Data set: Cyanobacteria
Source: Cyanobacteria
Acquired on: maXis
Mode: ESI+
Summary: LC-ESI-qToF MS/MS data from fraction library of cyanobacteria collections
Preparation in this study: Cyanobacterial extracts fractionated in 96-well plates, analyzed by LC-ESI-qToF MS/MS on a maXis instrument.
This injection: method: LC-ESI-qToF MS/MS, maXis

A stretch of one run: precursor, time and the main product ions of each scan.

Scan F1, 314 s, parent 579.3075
strong (>30%): 353.2653
medium (5-30%): 121.1000 151.0254 175.1322 209.0177 253.1495 275.1958 331.2852 341.0555 353.1633 354.2708 377.9465 407.2803 427.8087

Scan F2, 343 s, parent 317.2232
strong (>30%): 315.2260
medium (5-30%): 63.9570 133.9819 139.0526 175.0163 191.0936 216.9572 242.9240 258.1861 259.0950 296.0839 303.9006 315.1542 315.2862

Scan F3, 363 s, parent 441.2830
strong (>30%): 127.1500 198.9356 204.9131 288.9141 312.9241 313.0931 315.1775 316.0082 354.2382 373.2349 429.6514 430.2693 437.4616 438.7577

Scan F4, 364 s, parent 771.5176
strong (>30%): 158.9685 262.2527 348.9508 361.0001 381.3047 430.9266 544.8190 573.5486 620.7607 634.8831 644.8420 647.2546 673.0936 768.5342

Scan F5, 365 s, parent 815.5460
strong (>30%): 169.0970 270.9824 293.2425 339.1881 361.1362 380.1554 421.2412 540.9615 581.5683 646.9307 714.3258 720.9465 731.7205 788.8445

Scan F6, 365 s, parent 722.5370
strong (>30%): 131.0751 133.0876 158.9650 177.1090 185.0766 218.9581 226.9551 247.2076 303.1903 310.9277 373.8769 396.3162 427.1634 561.3287

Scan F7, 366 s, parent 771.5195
strong (>30%): 230.1122 287.1545 288.1164 311.2086 354.1407 430.8813 498.9088 649.0026 662.8389 677.7741 721.8928 743.8115 767.5472 769.5229

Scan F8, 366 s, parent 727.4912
strong (>30%): 223.0108 226.9506 247.2077 274.1477 367.9484 368.9147 375.9191 413.3434 463.8948 523.1760 595.3740 633.7133 634.3112 680.7665

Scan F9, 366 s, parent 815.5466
strong (>30%): 156.0855 273.1371 294.9352 298.9849 311.0998 335.2783 360.8717 424.8718 672.8461 683.4794 722.8181 735.4935 791.5801 811.5495

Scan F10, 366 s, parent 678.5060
strong (>30%): 117.0463 121.0652 166.0959 291.2381 293.2085 316.9214 367.2884 371.1732 406.9600 472.8999 476.9372 490.2132 509.8757 596.0005

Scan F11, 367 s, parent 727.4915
strong (>30%): 129.9884 185.1280 188.1128 243.9552 247.1983 270.9904 357.9437 435.1835 566.9531 598.8456 601.3122 643.5390 714.3524 723.5034

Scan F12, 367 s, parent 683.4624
strong (>30%): 139.0716 200.1048 245.0723 273.1863 291.2321 423.3308 435.2043 460.1991 601.7709 619.3931 630.3463 635.7334 653.8985 674.9948

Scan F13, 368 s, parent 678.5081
strong (>30%): 133.0844 199.1348 226.9595 247.2108 269.1461 287.1477 292.2347 316.9496 359.3309 419.1895 584.9276 591.3604 597.3370 661.4484

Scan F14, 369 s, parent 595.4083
strong (>30%): 220.0991 224.1234 225.1016 265.9822 268.0535 288.1567 290.2039 315.1913 332.0539 399.1496 444.0282 451.8786 578.5488 592.4397

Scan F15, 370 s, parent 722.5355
strong (>30%): 135.0806 163.0731 164.1192 166.0905 217.1215 226.9634 247.2051 259.1016 291.2338 292.2341 301.1458 495.8062 595.7909 705.4747

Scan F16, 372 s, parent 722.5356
strong (>30%): 133.0828 147.0825 148.0833 177.1367 291.2262 301.1318 337.2371 395.0688 430.9301 438.7601 579.3286 647.2840 705.4786 706.4766

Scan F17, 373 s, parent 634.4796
strong (>30%): 247.2058 553.2871 617.4304 618.4342
medium (5-30%): 121.0635 133.0854 287.1458 292.2341 302.1444 336.2657 356.6834 361.1810 439.2187 513.2592

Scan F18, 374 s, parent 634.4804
strong (>30%): 291.2313 617.4238 618.4315
medium (5-30%): 133.0865 177.1121 227.1254 243.1381 248.2086 273.2235 292.2313 299.9485 301.1445 430.9094 619.4297

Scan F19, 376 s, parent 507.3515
strong (>30%): 129.9950 140.0941 142.0677 171.0613 200.1017 215.9619 257.0716 267.0898 291.0338 322.9109 360.2159 370.3450 421.2215 430.2200

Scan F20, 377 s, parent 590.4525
strong (>30%): 247.2054 573.3992 574.4020
medium (5-30%): 121.0639 133.0846 163.1100 165.0915 248.2100 257.1419 291.2299 335.2626 447.2581 575.4082 576.4130

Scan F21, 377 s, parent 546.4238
strong (>30%): 529.3742 530.3771
medium (5-30%): 121.0629 133.0884 165.0880 191.1075 247.2028 248.2106 291.2318 300.2005 359.2062 403.2325 404.2384 531.3813

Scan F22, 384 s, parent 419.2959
strong (>30%): 95.0830 165.0959 197.0496 216.0395 234.1243 238.9074 282.9026 324.8965 333.1693 339.0977 349.0783 352.9033 365.1834 416.2419

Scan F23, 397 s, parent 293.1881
strong (>30%): 160.1333
medium (5-30%): 90.9738 140.1095 149.0269 162.1456 181.0451 192.8982 222.0618 222.9404 228.8922 267.0292 268.0642 273.2125 274.2242

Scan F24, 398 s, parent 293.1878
strong (>30%): 98.0985 112.0786 127.1510 142.1269 149.0225 153.0510 158.1117 158.9651 160.1326 181.0437 225.1504 231.2101 273.1017 273.2179

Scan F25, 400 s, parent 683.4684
strong (>30%): 138.0164 166.0943 385.1500 403.8630 413.2682 435.2377 464.3320 484.8177 496.2498 507.2950 509.9473 545.2740 640.9865 681.4005

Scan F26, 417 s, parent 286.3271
strong (>30%): 113.0980 119.0794 169.1181 189.0203 223.9182 232.2361 268.3002 283.1355 284.3310
medium (5-30%): 111.1196 220.9357 267.1681 284.2933

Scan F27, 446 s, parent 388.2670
strong (>30%): 148.1086 149.0245 187.8980 193.9634 194.1172 261.0213 279.9807 309.2040 323.1332 385.3060 385.3759 386.1850

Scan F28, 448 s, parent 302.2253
strong (>30%): 105.0791 109.1006 172.1154 175.9902 190.0837 193.0831 195.1236 201.0693 215.0134 262.2379 281.0472 282.1893 283.1796 300.3266

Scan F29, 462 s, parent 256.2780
strong (>30%): 168.9272 180.1806 200.1225 204.1369 215.9425 240.2436

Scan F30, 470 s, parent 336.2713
strong (>30%): 224.1274
medium (5-30%): 125.0930 132.9925 134.9988 136.1132 140.0343 154.0893 195.0934 209.1085 225.1339 228.9677 251.9273 263.1675 291.1687

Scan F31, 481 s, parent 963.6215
strong (>30%): 226.9542 367.1118 470.9833 566.9324 580.8375 624.5027 625.4181 771.4843 833.4197 851.4532 852.4299 874.7501 923.0651 959.9598

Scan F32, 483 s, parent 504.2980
strong (>30%): 128.9647 173.0266 233.0855 288.9202 319.8607 355.2305 365.2426 392.8845 413.1686 434.2617 448.2444 501.2261 501.3747 502.3762

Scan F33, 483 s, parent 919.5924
strong (>30%): 129.9882 200.9526 226.9566 256.9694 317.1971 498.9255 514.7841 560.2534 677.9678 715.8252 781.7891 789.9879 822.8529 843.9177

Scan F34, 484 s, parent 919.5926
strong (>30%): 211.1464 492.7668 565.9684 580.3351 629.4268 665.4180 667.4210 677.9850 678.9774 728.4575 789.3021 789.4252 789.9944 807.4241

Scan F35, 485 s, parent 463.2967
strong (>30%): 136.1188 166.0931 227.1272 325.2107 338.1881 339.9139 394.1757 404.2196 404.7185 461.1212 461.1639 461.2451 461.2834 461.3562

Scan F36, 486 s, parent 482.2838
strong (>30%): 426.2221 449.3358 479.7568
medium (5-30%): 169.0529 188.1018 243.1167 294.1325 332.8050 350.2008 359.2139 407.1605 420.3595 426.7319 479.7963

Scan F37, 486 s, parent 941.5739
strong (>30%): 139.1115 165.0920 189.0993 226.9580 247.2013 265.9595 340.9421 616.5585 644.6297 687.4855 742.6935 758.1362 895.8716 937.2749

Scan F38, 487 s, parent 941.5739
strong (>30%): 226.9537 227.9590 273.9830 327.9226 345.0035 397.0894 398.8956 418.8150 486.8619 625.6044 727.4802 807.0175 844.1913 894.3126

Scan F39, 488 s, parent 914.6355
strong (>30%): 135.0855 169.0247 226.9514 258.0780 313.2739 315.2269 345.1328 571.4783 665.4067 709.4603 727.4578 767.1161 789.4059 807.4214

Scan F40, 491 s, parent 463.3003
strong (>30%): 181.0464 197.9714 311.9184 397.1927 420.1847 445.3046 460.2459 460.7535 461.1692 461.3253 463.3026
medium (5-30%): 461.2512

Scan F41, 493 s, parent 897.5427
strong (>30%): 121.0634 125.0032 158.9657 162.0236 169.0252 226.9525 307.9714 412.2008 421.2511 440.1642 726.3613 775.7517 796.7028 829.3491

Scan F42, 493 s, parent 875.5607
strong (>30%): 621.3923 632.4889 683.4339 684.4315 685.4349 745.3902 746.3942 763.3978 764.4136 765.4012 854.5367
medium (5-30%): 165.1259 528.4023 665.4188

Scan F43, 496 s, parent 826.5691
strong (>30%): 135.0052 173.0829 247.2153 411.1397 577.3711 639.4103 719.3745 720.3899 743.4467 747.3583 809.5152 810.5182 811.5447 824.5628

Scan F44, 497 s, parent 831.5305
strong (>30%): 577.3746 639.4109 719.3707 720.3898
medium (5-30%): 280.2582 364.9523 410.3651 506.0525 640.4066 641.4176 657.3392 701.3657 702.3654 719.4283

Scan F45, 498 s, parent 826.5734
strong (>30%): 639.4045 640.4089 719.3745 809.5150 810.5032
medium (5-30%): 166.0967 173.0853 175.0992 301.1074 444.2823 571.2664 619.5300 625.5824 704.2603

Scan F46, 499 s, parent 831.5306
strong (>30%): 639.4084 719.3685
medium (5-30%): 309.7688 427.1490 528.2563 577.3739 578.3673 621.4015 640.4062 642.4117 701.3635 720.3676 721.3788 810.5237

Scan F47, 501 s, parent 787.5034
strong (>30%): 117.0942 243.9409 259.0744 345.1566 377.1256 498.9113 520.2606 533.3484 587.3105 595.3800 596.3792 657.3356 675.3420 676.3354

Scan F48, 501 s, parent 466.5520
strong (>30%): 184.0314 226.9499 240.9355 242.2878 259.0936 265.9610 273.1516 341.1461 361.0436 380.1303 434.2440 448.3812 463.7808 464.3071

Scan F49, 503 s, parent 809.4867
strong (>30%): 125.0001 158.9632 226.9503 258.2549 268.9612 336.9272 428.9068 465.2306 476.8478 476.8869 543.2155 600.0370 697.3931 743.7222

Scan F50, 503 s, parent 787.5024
strong (>30%): 533.3441 595.3827 675.3488
medium (5-30%): 201.0497 252.2716 269.0232 341.0833 577.3669 596.3871 597.3844 657.3444 658.3455 676.3500 767.4937

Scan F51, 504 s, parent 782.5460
strong (>30%): 226.9516 595.3820 675.3409 765.4952
medium (5-30%): 124.9966 213.0516 231.0619 257.0745 315.1892 329.9810 406.8452 437.8712 716.8627 779.6365

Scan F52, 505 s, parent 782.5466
strong (>30%): 533.3464 595.3791 675.3434
medium (5-30%): 125.0049 165.0943 209.1169 225.1087 226.9591 247.2097 262.9352 267.9669 318.9310 765.4938 766.4874

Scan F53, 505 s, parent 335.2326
strong (>30%): 135.0051 178.8794 213.8540 241.1918 258.8597 265.0724 269.8693 280.0882 296.1989 309.1982 333.1194 333.1480

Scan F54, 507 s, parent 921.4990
strong (>30%): 566.8986 609.3143 789.9734 853.4794 860.2856
medium (5-30%): 228.9584 270.9818 335.2285 483.8737 563.6152 578.7908 723.8376 751.4917 787.8275

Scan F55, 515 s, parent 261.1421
strong (>30%): 120.1217 126.9689 224.1424 258.1015 258.2896 259.0981 259.1704 259.2852

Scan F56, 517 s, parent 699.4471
strong (>30%): 226.9502 445.2907 507.3276 508.3321 569.2863 587.2954 588.2974 678.4406
medium (5-30%): 288.9197 310.9568 498.9043 507.2162 509.3455 589.2979

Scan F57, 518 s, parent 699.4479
strong (>30%): 445.2878 507.3296 508.3334 587.2985 588.2916
medium (5-30%): 424.8963 463.2751 489.3148 492.9148 494.2809 509.3369 569.2864 570.2818 697.6750

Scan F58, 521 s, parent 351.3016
strong (>30%): 311.2882 349.1830
medium (5-30%): 125.1010 153.1291 167.1391 185.1516 187.0613 202.0580 214.2234 218.1762 293.2842 295.1376 295.2810 317.8617

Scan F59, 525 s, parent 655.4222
strong (>30%): 401.2677 463.3039 464.3004 543.2686
medium (5-30%): 385.2432 457.1603 460.8651 465.3128 487.3269 517.1396 531.3591 544.2727 653.3234 653.4514

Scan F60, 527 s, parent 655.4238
strong (>30%): 463.3013 464.3070 543.2687
medium (5-30%): 401.2714 457.1636 465.3143 508.7346 525.2626 526.2640 533.3286 544.2717 606.9119 637.4301 653.4136
